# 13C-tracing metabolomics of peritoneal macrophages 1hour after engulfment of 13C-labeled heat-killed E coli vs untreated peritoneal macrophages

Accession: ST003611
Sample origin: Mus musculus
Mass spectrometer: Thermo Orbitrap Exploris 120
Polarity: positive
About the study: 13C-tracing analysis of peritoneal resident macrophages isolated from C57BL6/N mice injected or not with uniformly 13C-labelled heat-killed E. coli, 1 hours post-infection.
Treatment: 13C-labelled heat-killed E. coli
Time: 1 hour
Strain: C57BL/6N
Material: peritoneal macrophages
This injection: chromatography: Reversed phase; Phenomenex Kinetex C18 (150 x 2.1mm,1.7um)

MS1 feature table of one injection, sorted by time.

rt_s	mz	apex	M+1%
64	81.521	1.2e6	-
64	111.020	9.6e5	-
64	83.038	9.1e4	-
65	73.532	1.7e5	-
66	253.118	2.9e5	-
67	158.003	5.2e5	-
68	81.521	1.2e6	-
69	217.155	6.9e4	-
70	143.997	1.5e5	-
70	143.040	1.0e5	-
70	82.537	1.2e6	-
70	176.013	1.5e5	-
71	121.065	1.4e5	-
71	83.038	1.2e5	-
72	81.521	1.1e6	-
73	120.024	5.9e4	-
73	130.905	6.1e4	-
74	90.009	2.3e5	-
74	148.019	7.6e4	-
75	91.028	2.1e5	-
77	130.008	8.9e4	-
79	159.962	6.1e4	-
79	148.977	2.7e5	-
79	139.963	7.5e4	-
79	254.949	6.8e4	-
79	110.542	1.2e5	-
80	98.014	4.8e5	-
80	114.972	1.7e5	-
80	150.014	8.6e4	-
81	343.212	4.4e5	20
81	92.522	7.6e4	-
81	81.521	1.2e6	-
81	175.116	1.9e5	-
81	120.081	1.4e5	-
81	100.014	1.0e5	-
81	166.086	1.1e6	11
82	70.013	5.3e5	-
82	130.967	2.4e5	-
83	202.078	1.0e6	-
83	114.074	1.0e5	-
83	98.510	6.8e4	-
83	87.081	2.0e5	-
83	151.035	1.4e5	-
83	81.521	1.1e6	-
83	79.018	8.7e5	-
83	101.096	1.4e5	-
83	71.029	8.0e4	-
84	98.014	4.7e5	-
84	87.004	4.6e5	-
84	83.038	1.2e5	-
84	162.998	6.8e4	-
85	82.537	1.2e6	-
85	236.939	1.3e5	-
85	111.020	7.9e5	-
85	119.086	2.6e5	-
86	81.521	1.2e6	-
86	139.982	6.2e4	-
87	223.064	1.1e5	-
88	159.965	8.8e4	-
88	141.959	1.2e6	3
88	125.986	3.0e5	-
88	145.035	9.5e4	-
89	171.993	3.9e5	4
89	131.904	7.9e4	-
89	200.972	2.0e5	-
89	101.509	9.3e4	-
89	128.019	6.4e4	-
90	111.020	7.9e5	-
90	128.904	7.5e4	-
90	88.023	1.5e5	-
91	183.988	7.9e4	-
92	219.134	4.0e5	-
92	249.127	7.3e4	-
94	246.145	1.0e5	-
95	156.966	1.6e5	-
96	199.988	3.2e5	-
96	176.972	6.4e5	-
97	159.969	6.2e5	3
97	276.897	6.5e4	-
97	81.521	9.2e5	-
97	111.020	8.4e5	-
97	303.884	6.5e4	-
97	304.892	6.5e4	-
97	186.956	9.4e5	-
97	204.967	1.4e5	-
98	99.513	1.3e6	-
98	202.078	9.6e5	-
98	102.128	1.7e5	-
98	84.081	6.9e5	-
98	260.160	1.1e5	-
99	472.239	4.2e5	62
99	194.118	2.9e5	-
99	184.961	6.3e4	-
99	720.389	4.4e5	-
99	719.385	2.1e5	140
99	718.884	1.1e5	-
99	210.112	9.4e4	-
99	755.907	2.4e5	143
100	485.238	6.6e5	-
100	173.078	1.1e5	-
100	223.108	7.7e5	9
100	237.123	2.7e5	14
100	189.123	1.5e5	-
100	281.150	1.1e5	-
100	196.097	8.8e4	-
100	203.139	8.0e5	10
100	233.150	7.4e5	10
100	533.864	6.4e5	-
100	533.663	4.7e5	-
100	667.078	3.7e5	-
101	243.183	1.5e5	-
101	395.219	9.9e4	-
101	286.176	6.7e4	-
101	384.772	6.1e4	-
101	247.129	5.8e5	11
101	261.144	5.7e5	12
101	243.134	3.2e5	-
101	256.850	1.9e5	46
101	149.956	7.5e4	-
101	681.356	1.2e6	-
101	661.203	1.1e6	-
101	662.775	1.1e6	-
101	794.246	1.1e6	125
101	662.918	9.4e5	-
101	662.632	9.0e5	-
101	578.302	8.7e5	-
101	773.070	8.7e5	-
101	660.487	8.2e5	24
101	578.427	7.6e5	-
101	679.067	7.1e5	-
101	678.924	6.5e5	-
101	770.400	6.2e5	-
101	772.903	6.1e5	132
101	679.210	6.0e5	-
101	792.077	5.8e5	53
101	773.404	5.5e5	-
101	578.177	5.4e5	-
101	771.403	5.4e5	-
101	791.910	5.3e5	113
101	663.062	5.2e5	-
101	679.354	4.8e5	-
101	578.553	4.4e5	-
101	794.079	4.4e5	-
101	661.346	3.9e5	-
101	792.412	3.8e5	-
101	580.054	3.7e5	-
101	679.497	3.7e5	-
101	578.052	3.1e5	-
101	924.680	3.0e5	-
101	580.179	2.9e5	-
101	606.322	2.5e5	65
101	594.435	2.4e5	-
101	594.310	2.3e5	-
101	217.105	2.2e5	-
101	519.991	2.2e5	-
101	924.479	2.1e5	-
101	578.804	1.9e5	-
101	671.208	1.9e5	-
101	606.155	1.7e5	175
101	451.259	1.5e5	-
101	671.065	1.4e5	-
101	195.123	1.2e5	-
101	680.926	1.2e6	-
101	81.521	1.1e6	-
101	565.925	8.8e5	-
101	794.747	8.6e5	-
101	754.565	6.6e5	-
101	681.499	6.2e5	-
101	596.062	5.2e5	-
101	680.783	3.7e5	-
101	648.916	3.4e5	-
101	596.312	3.4e5	-
101	663.205	3.2e5	-
101	90.009	2.1e5	-
101	706.534	1.9e5	-
101	647.342	1.4e5	-
101	300.192	1.2e5	-
101	232.154	7.0e4	-
102	250.191	1.0e5	-
102	192.138	6.3e4	-
102	229.155	1.2e6	9
102	253.118	8.0e5	-
102	280.129	5.7e5	-
102	235.111	2.6e5	-
102	687.361	1.7e5	-
102	240.192	1.1e5	-
102	587.308	8.7e4	-
102	326.207	6.3e4	-
102	239.149	6.1e5	-
102	294.145	5.6e5	-
102	581.815	5.5e5	-
102	261.131	4.9e5	-
102	223.108	4.4e5	-
102	445.243	3.6e5	-
102	256.175	1.2e5	-
102	473.652	1.1e5	-
103	294.861	7.0e5	46
103	465.653	5.1e5	-
103	582.065	3.7e5	-
103	460.746	2.3e5	-
